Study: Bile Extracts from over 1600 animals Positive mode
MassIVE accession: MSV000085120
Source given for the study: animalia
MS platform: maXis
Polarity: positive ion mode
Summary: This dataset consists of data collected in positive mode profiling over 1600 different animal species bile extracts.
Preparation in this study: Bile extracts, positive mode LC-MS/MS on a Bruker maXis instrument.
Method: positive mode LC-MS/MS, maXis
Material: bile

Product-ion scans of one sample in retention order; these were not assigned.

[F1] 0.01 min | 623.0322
#M/Z	Relative
269.938	5
287.949	5
289.942	6
290.929	5
331.956	12
351.959	11
393.970	20
413.978	14
415.975	13
455.987	20
475.993	23
477.988	36
478.984	5
540.005	100
541.009	11
558.017	32
559.024	5
623.033	88

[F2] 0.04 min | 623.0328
#M/Z	Relative
289.943	9
331.952	11
333.946	5
351.958	9
353.955	6
393.970	26
413.979	15
415.972	12
455.988	20
457.985	7
475.993	23
477.989	39
478.987	5
540.006	100
541.012	11
558.015	33
559.025	5
623.031	82

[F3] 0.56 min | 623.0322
#M/Z	Relative
125.993	6
287.947	5
289.942	7
291.939	6
331.954	12
351.963	9
373.965	6
393.971	23
413.977	15
415.971	15
455.988	21
457.983	7
475.994	24
477.989	39
540.006	100
541.011	14
558.016	35
623.030	86

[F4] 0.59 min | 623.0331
#M/Z	Relative
289.943	8
291.937	5
331.953	14
351.962	11
353.954	6
373.961	6
393.970	25
413.977	21
415.973	17
455.988	23
457.981	8
475.994	25
477.990	40
478.981	6
540.007	100
541.012	15
558.018	35
623.034	97

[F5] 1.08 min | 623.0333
#M/Z	Relative
289.941	6
290.930	5
291.940	6
329.964	5
331.952	13
351.961	8
353.954	6
393.970	24
413.976	16
415.971	18
455.986	20
457.981	7
475.992	22
477.990	44
540.006	100
541.010	14
558.020	38
623.032	95

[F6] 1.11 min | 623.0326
#M/Z	Relative
269.934	6
289.944	9
329.959	5
331.954	13
351.961	10
393.967	21
395.969	6
413.977	15
415.971	13
455.985	22
457.984	7
475.993	21
477.991	40
478.989	6
540.008	97
541.011	14
558.017	37
623.032	100

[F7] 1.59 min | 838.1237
#M/Z	Relative
144.080	19
145.080	6
217.094	35
218.101	5
534.891	4
540.016	4
589.556	6
621.887	6
622.026	100
623.025	15
750.030	4
753.937	4

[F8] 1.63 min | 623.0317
#M/Z	Relative
269.937	5
290.927	5
331.954	11
351.957	10
353.957	6
393.972	25
413.975	15
415.972	14
455.986	21
457.982	8
475.992	26
477.990	40
478.978	5
540.006	100
541.012	12
558.018	30
559.018	5
623.032	88

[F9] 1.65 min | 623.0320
#M/Z	Relative
269.937	5
289.944	7
290.930	5
331.948	11
333.945	5
351.955	8
353.954	6
393.970	25
413.977	19
415.970	16
455.986	20
457.981	8
475.992	23
477.988	37
540.005	100
541.011	13
558.017	36
623.031	90

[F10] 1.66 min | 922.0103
#M/Z	Relative
301.124	1
305.124	1
565.983	1
644.018	1
677.963	2
677.986	2
790.002	2
922.010	100

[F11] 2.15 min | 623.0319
#M/Z	Relative
287.947	5
289.944	6
291.941	7
331.955	13
351.958	11
373.964	6
393.968	23
413.977	16
415.971	16
455.988	22
457.983	8
475.994	27
477.989	41
478.977	6
540.005	94
541.009	12
558.019	32
623.033	100

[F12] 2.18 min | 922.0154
#M/Z	Relative
301.133	1
421.234	1
657.985	1
677.979	2
679.009	1
707.347	1
789.913	1
789.988	4
922.015	100

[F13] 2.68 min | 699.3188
#M/Z	Relative
146.983	13
152.918	5
203.046	6
301.060	11
303.019	7
321.078	6
321.146	27
322.164	7
330.021	6
421.230	100
422.200	8
422.231	31
423.242	6
490.727	5
622.025	9

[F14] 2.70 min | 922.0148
#M/Z	Relative
299.121	1
301.073	21
301.152	1
302.082	3
303.073	2
341.946	1
352.949	1
670.988	1
677.983	3
763.132	1
790.036	1
922.016	100

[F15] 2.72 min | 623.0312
#M/Z	Relative
269.935	6
289.945	8
331.953	15
333.949	5
351.961	11
353.956	5
373.965	7
393.971	23
413.978	17
415.974	17
455.987	22
457.984	9
475.994	25
477.988	40
540.006	100
541.004	14
558.015	32
623.030	89

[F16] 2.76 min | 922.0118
#M/Z	Relative
251.137	1
301.074	4
301.139	1
302.087	1
323.004	1
373.122	1
373.158	1
565.964	1
646.425	1
657.974	1
677.961	2
711.736	1
789.932	2
789.991	3
790.971	1
922.011	100

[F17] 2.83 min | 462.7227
#M/Z	Relative
110.070	12
155.081	8
159.078	12
167.094	31
178.062	29
183.107	8
195.036	7
195.088	100
196.094	25
256.123	37
257.132	7
263.145	8
274.141	20
290.158	7
308.174	24
316.144	7
344.145	12
423.178	7

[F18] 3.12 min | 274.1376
#M/Z	Relative
102.087	49
132.044	45
137.047	45
151.035	49
177.056	52
177.144	49
184.077	51
210.050	48
225.061	46
226.079	61
229.997	68
232.087	46
247.110	47
251.078	100
253.094	47
255.179	47
271.128	45

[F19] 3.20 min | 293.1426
#M/Z	Relative
161.066	22
174.075	14
183.076	11
189.039	9
196.088	20
205.091	16
207.054	38
223.081	11
227.087	11
233.069	20
249.081	11
251.083	100
259.079	16
264.198	9
271.130	30
277.094	60
278.105	10
293.146	94

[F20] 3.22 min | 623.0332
#M/Z	Relative
289.942	5
331.954	12
333.945	5
351.957	9
353.957	7
373.963	4
391.977	5
393.970	25
413.976	14
415.972	16
455.988	18
457.975	5
475.995	21
477.990	37
540.005	92
541.006	14
558.017	32
623.034	100

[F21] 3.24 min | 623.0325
#M/Z	Relative
125.993	5
289.943	10
290.929	5
331.953	11
351.961	10
353.955	6
391.978	5
393.970	25
413.976	15
415.973	15
455.987	18
457.982	8
475.992	22
477.988	41
540.006	100
541.003	13
558.017	31
623.032	85

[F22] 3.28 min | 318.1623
#M/Z	Relative
169.074	55
193.047	80
207.059	100
215.083	51
218.187	48
227.005	47
233.046	56
233.069	77
246.990	48
251.067	67
256.107	47
256.128	47
259.107	47
278.112	51
288.138	49
300.172	51
316.150	60
318.166	71

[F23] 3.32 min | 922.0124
#M/Z	Relative
130.104	1
134.995	1
421.224	2
431.952	1
535.142	1
568.198	1
677.953	2
692.234	2
718.242	1
789.992	7
798.168	1
922.015	100

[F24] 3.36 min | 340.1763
#M/Z	Relative
105.030	74
114.085	51
138.134	51
251.082	62
254.978	50
268.096	53
274.119	49
277.066	77
278.916	51
283.182	100
338.203	84
340.178	46

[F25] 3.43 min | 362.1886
#M/Z	Relative
129.020	57
170.139	44
171.159	64
196.105	45
207.053	44
225.030	53
225.065	46
256.069	47
292.192	48
301.131	47
305.859	47
310.099	47
320.049	62
330.088	47
339.221	100
353.208	52
360.173	55

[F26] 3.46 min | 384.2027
#M/Z	Relative
166.051	14
191.142	13
232.091	13
240.116	13
257.145	14
265.153	13
268.982	12
327.086	17
329.117	13
331.209	13
332.227	20
335.199	14
382.192	21
384.203	100

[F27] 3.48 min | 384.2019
#M/Z	Relative
96.037	34
133.074	32
191.131	42
191.154	27
208.082	29
230.016	28
241.159	32
260.072	30
261.976	29
272.132	28
282.127	32
285.176	31
301.148	28
327.033	30
331.215	32
344.054	33
360.240	55
384.205	100

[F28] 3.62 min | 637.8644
#M/Z	Relative
136.074	8
171.148	11
175.117	8
185.160	8
199.148	14
199.180	62
200.186	9
213.159	9
227.134	11
227.175	100
228.181	11
281.215	7
312.229	7
326.241	38
327.242	6
397.300	6
404.229	6
425.313	9

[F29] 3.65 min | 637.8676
#M/Z	Relative
136.072	9
171.153	10
175.122	9
185.170	10
199.137	15
199.180	66
200.147	9
200.187	11
213.162	7
227.173	100
228.175	18
233.122	8
326.247	33
376.212	12
421.238	8
425.308	12
590.299	10
602.032	8

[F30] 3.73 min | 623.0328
#M/Z	Relative
287.948	8
289.943	8
291.944	5
331.954	14
351.960	8
353.953	6
393.971	22
413.975	14
415.971	14
455.990	22
457.981	7
475.994	24
477.986	43
478.986	7
540.006	100
541.010	13
558.016	33
623.030	96

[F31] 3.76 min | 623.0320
#M/Z	Relative
287.947	7
289.944	7
290.927	5
331.952	12
333.951	5
351.958	8
393.969	22
413.976	13
415.970	13
455.986	19
457.983	5
475.992	22
477.989	34
478.969	5
540.005	100
541.011	14
558.016	35
623.032	94

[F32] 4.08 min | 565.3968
#M/Z	Relative
158.093	5
175.090	5
175.118	17
184.074	7
187.149	4
193.105	6
251.165	5
269.138	4
349.188	4
393.145	5
418.946	4
547.396	9
565.393	100

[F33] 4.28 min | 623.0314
#M/Z	Relative
289.943	6
291.936	5
331.952	13
351.957	8
353.955	7
373.958	5
393.968	16
413.978	15
415.970	13
455.988	22
457.978	6
475.996	25
477.990	43
478.988	6
540.006	100
541.011	13
558.017	33
623.031	99

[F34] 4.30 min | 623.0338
#M/Z	Relative
125.992	6
248.981	5
287.945	5
289.940	7
331.953	14
351.957	10
373.963	5
393.968	26
413.975	16
415.973	13
455.986	20
457.979	8
475.992	24
477.989	38
540.005	100
541.011	13
558.017	36
623.031	91

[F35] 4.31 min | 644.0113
#M/Z	Relative
149.107	3
222.991	2
297.979	3
312.138	2
337.099	3
414.217	2
464.286	3
536.247	3
554.013	2
554.245	100
555.247	31
556.200	4
556.256	6
572.266	16
573.253	3
574.228	3
644.018	9

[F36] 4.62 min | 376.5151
#M/Z	Relative
120.075	3
143.052	3
150.108	13
171.114	3
172.036	2
176.115	2
199.138	2
203.108	4
226.137	2
226.215	100
227.220	13
228.227	3
247.099	2
277.092	3
304.892	2
315.162	3
331.220	3
341.244	4

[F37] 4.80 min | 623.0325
#M/Z	Relative
269.935	5
289.939	6
290.927	6
331.952	12
351.954	9
353.952	5
393.969	22
395.967	5
413.973	13
415.971	12
455.987	20
475.994	24
477.990	35
478.989	5
540.006	100
541.010	11
558.021	34
623.034	92

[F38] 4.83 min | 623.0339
#M/Z	Relative
287.945	6
289.941	6
290.927	6
331.954	13
351.959	14
352.947	5
393.971	25
413.977	13
415.972	15
455.986	22
457.981	7
475.995	27
477.989	42
478.992	6
540.005	100
541.002	13
558.016	27
623.031	90

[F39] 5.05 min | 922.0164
#M/Z	Relative
159.061	2
301.136	2
304.977	2
315.947	2
421.230	4
644.005	2
677.968	2
789.905	2
789.980	4
922.010	100

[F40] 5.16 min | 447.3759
#M/Z	Relative
132.103	9
147.109	6
158.078	6
194.140	50
215.176	8
216.908	5
223.122	5
229.155	8
254.181	9
254.247	100
255.217	10
255.252	26
280.137	6
309.254	5
315.010	5
321.244	6
342.300	8
414.282	7

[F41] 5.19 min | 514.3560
#M/Z	Relative
133.094	6
171.137	100
172.139	11
191.112	5
205.837	5
215.150	5
230.947	6
239.043	5
339.167	5
357.232	5
358.904	5
514.360	5

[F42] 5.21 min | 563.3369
#M/Z	Relative
228.176	4
328.948	4
432.317	3
561.443	11
563.342	100

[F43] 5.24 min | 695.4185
#M/Z	Relative
124.072	5
135.095	5
171.139	8
172.141	7
173.143	6
341.133	5
421.239	8
560.028	4
695.419	100

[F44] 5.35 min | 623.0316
#M/Z	Relative
287.946	5
329.949	5
331.948	10
351.963	10
353.955	5
373.958	6
393.969	21
413.974	12
415.977	11
455.987	18
457.979	7
475.993	21
477.989	40
478.970	6
540.005	100
541.018	11
558.017	33
623.033	98

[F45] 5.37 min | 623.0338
#M/Z	Relative
269.941	5
289.942	10
329.956	6
331.952	12
351.958	8
393.972	21
413.975	20
415.971	16
416.966	5
455.987	18
457.981	6
475.990	20
477.987	38
478.994	5
540.004	100
541.015	14
558.015	31
623.034	89

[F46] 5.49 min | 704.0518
#M/Z	Relative
135.004	4
163.009	4
175.045	3
184.040	9
184.070	100
336.912	4
421.227	7
422.226	4
437.191	8
438.167	5
613.214	4
643.927	7
644.013	67
645.021	11
646.022	5

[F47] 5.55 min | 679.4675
#M/Z	Relative
147.087	8
162.042	4
326.891	4
365.113	5
385.932	4
489.151	4
679.461	100

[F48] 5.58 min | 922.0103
#M/Z	Relative
134.997	4
268.154	3
337.095	8
338.107	5
437.023	3
447.011	3
495.184	8
495.215	15
496.216	3
497.226	5
531.036	3
573.242	5
640.111	3
841.513	4
922.014	100

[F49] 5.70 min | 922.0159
#M/Z	Relative
133.988	3
134.973	3
175.026	3
181.061	3
303.070	3
421.228	5
437.290	4
439.087	3
507.263	3
522.259	4
566.329	4
568.762	3
619.183	3
753.075	4
789.944	5
922.018	100

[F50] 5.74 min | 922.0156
#M/Z	Relative
104.103	5
184.066	6
197.132	8
302.173	3
338.854	3
375.231	3
421.231	4
483.251	12
484.253	4
520.350	3
521.347	3
542.308	7
543.322	9
644.011	4
789.950	3
860.616	3
922.020	100

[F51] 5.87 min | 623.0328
#M/Z	Relative
289.939	9
290.926	6
291.937	6
331.952	13
349.968	7
351.960	16
393.972	29
413.979	16
415.973	19
455.987	25
457.980	11
475.994	31
477.986	38
478.988	5
540.005	100
541.007	16
558.019	36
623.031	97

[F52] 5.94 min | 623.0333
#M/Z	Relative
247.929	6
287.946	6
289.939	9
329.952	6
331.955	12
333.948	7
351.960	14
393.971	33
413.976	19
415.969	16
455.988	22
457.975	9
475.989	22
477.989	44
540.006	100
541.010	12
558.016	41
623.030	84

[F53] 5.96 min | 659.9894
#M/Z	Relative
278.001	6
327.068	14
331.204	8
333.167	5
333.211	7
333.237	16
336.210	7
336.254	6
337.041	13
337.104	100
337.187	6
338.109	15
339.280	8
349.032	7
349.062	8
350.059	7
421.067	5
545.327	5

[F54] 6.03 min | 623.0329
#M/Z	Relative
287.945	8
289.943	6
290.924	5
331.950	12
354.943	5
393.967	22
413.978	11
415.975	13
455.982	22
457.959	6
475.995	16
477.990	42
494.002	5
540.007	100
541.016	13
558.020	34
559.001	7
623.034	89

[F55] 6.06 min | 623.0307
#M/Z	Relative
287.954	6
289.943	8
331.956	12
351.955	11
365.137	7
393.968	20
395.965	7
413.973	15
415.972	14
455.990	19
457.990	6
475.992	28
477.988	44
478.985	9
540.005	98
541.001	13
558.019	40
623.033	100

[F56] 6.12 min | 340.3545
#M/Z	Relative
105.035	5
116.104	11
117.115	4
163.078	3
233.044	2
248.142	2
299.128	2
338.113	2
340.352	100

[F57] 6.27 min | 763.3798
#M/Z	Relative
146.980	8
184.074	48
185.077	3
186.079	3
203.043	5
221.051	4
321.139	27
331.045	3
365.136	17
366.142	9
369.122	3
419.180	25
420.164	7
421.230	100
422.131	3
422.175	3
422.234	13
423.221	4

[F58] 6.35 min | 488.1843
#M/Z	Relative
215.025	6
253.059	5
253.077	7
271.086	31
279.054	16
287.060	6
295.154	6
297.063	100
298.067	13
315.073	39
357.105	5
369.098	13
387.113	6
399.183	5
401.088	8
425.162	18
443.177	19
444.183	6

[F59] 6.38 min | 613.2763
#M/Z	Relative
227.201	26
228.204	3
301.140	24
302.144	6
335.123	100
336.127	20
337.130	3

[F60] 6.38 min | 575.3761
#M/Z	Relative
149.023	20
150.024	2
167.035	1
184.069	1
205.085	4
206.095	1
227.198	1
229.210	1
230.199	1
279.160	2
297.034	1
297.236	2
298.245	1
301.141	28
375.166	1
375.199	1
477.218	1
575.374	100

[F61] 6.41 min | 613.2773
#M/Z	Relative
104.108	4
227.199	4
301.141	20
302.146	7
335.123	100
336.124	22
337.100	3
337.135	2
487.276	8
488.284	2
546.356	3

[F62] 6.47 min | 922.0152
#M/Z	Relative
121.041	5
134.997	5
144.123	5
301.139	27
335.110	8
358.368	6
421.219	5
487.292	5
546.288	4
547.363	6
591.203	5
773.033	5
922.020	100

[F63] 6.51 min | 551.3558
#M/Z	Relative
104.107	11
172.057	1
184.074	46
185.054	2
195.003	2
207.986	2
208.003	3
227.201	2
335.126	8
336.117	2
341.293	2
367.293	2
367.322	2
433.256	2
462.265	1
465.256	3
481.265	3
551.354	100

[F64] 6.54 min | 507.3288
#M/Z	Relative
98.983	3
104.107	20
124.997	2
167.978	3
171.059	3
184.042	4
184.071	12
225.067	2
271.204	2
305.266	2
367.307	4
387.196	2
449.224	2
461.265	3
507.326	100

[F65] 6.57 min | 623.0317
#M/Z	Relative
269.934	6
289.936	7
290.922	6
331.952	16
341.301	5
351.960	10
353.955	9
393.971	28
413.967	16
415.978	16
455.984	23
475.992	22
477.988	46
478.987	6
540.005	100
541.012	11
558.015	35
623.031	86

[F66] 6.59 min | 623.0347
#M/Z	Relative
247.930	7
269.936	7
290.925	7
331.951	13
351.960	9
393.972	18
411.979	7
413.970	13
415.974	17
416.960	8
455.985	21
457.988	7
475.989	21
477.988	36
540.003	100
541.010	21
558.019	34
623.029	94

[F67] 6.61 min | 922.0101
#M/Z	Relative
104.091	7
161.021	5
184.060	8
270.016	5
276.924	4
284.969	4
301.143	22
302.152	5
335.131	4
336.886	4
366.161	4
435.177	5
565.955	5
789.978	6
790.988	5
861.639	4
922.012	100

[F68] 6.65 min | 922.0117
#M/Z	Relative
176.055	4
184.073	6
233.114	5
270.886	5
288.224	5
290.111	5
301.106	7
301.143	23
302.152	9
362.935	5
461.263	7
484.745	5
550.829	5
606.155	6
725.548	6
726.566	9
782.567	6
922.016	100

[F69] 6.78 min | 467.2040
#M/Z	Relative
98.095	6
184.114	6
198.965	100
200.961	8
242.887	7
242.956	65
243.953	6
244.949	7
285.071	6
294.310	12
311.087	43
311.292	12
312.093	12
313.077	11
355.077	52
356.090	6
368.358	16
467.207	48

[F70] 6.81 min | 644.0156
#M/Z	Relative
136.036	3
264.269	3
279.062	3
283.259	3
286.990	10
311.241	2
333.240	33
334.231	6
335.030	4
335.125	100
335.259	3
336.056	3
336.123	22
337.113	4
363.166	5
365.126	5
465.221	6
644.015	6

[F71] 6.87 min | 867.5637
#M/Z	Relative
141.068	4
184.071	16
216.115	4
255.226	6
264.861	5
305.002	4
359.041	4
450.908	5
555.300	5
600.404	5
867.561	100

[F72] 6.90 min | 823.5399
#M/Z	Relative
109.102	5
134.993	6
141.071	4
184.066	11
247.194	5
264.255	5
265.275	5
329.182	4
387.271	4
421.233	14
422.204	4
425.218	4
480.906	5
640.606	5
691.440	6
812.988	4
823.548	100

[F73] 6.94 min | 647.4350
#M/Z	Relative
255.228	1
256.233	1
282.268	1
335.124	11
336.127	2
337.107	1
419.222	1
647.433	100

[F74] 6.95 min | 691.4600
#M/Z	Relative
121.025	3
135.030	3
184.074	12
204.063	3
244.987	5
277.138	3
335.133	6
336.129	4
337.094	3
363.244	3
387.105	4
387.242	3
399.055	3
515.315	5
554.912	4
691.458	100
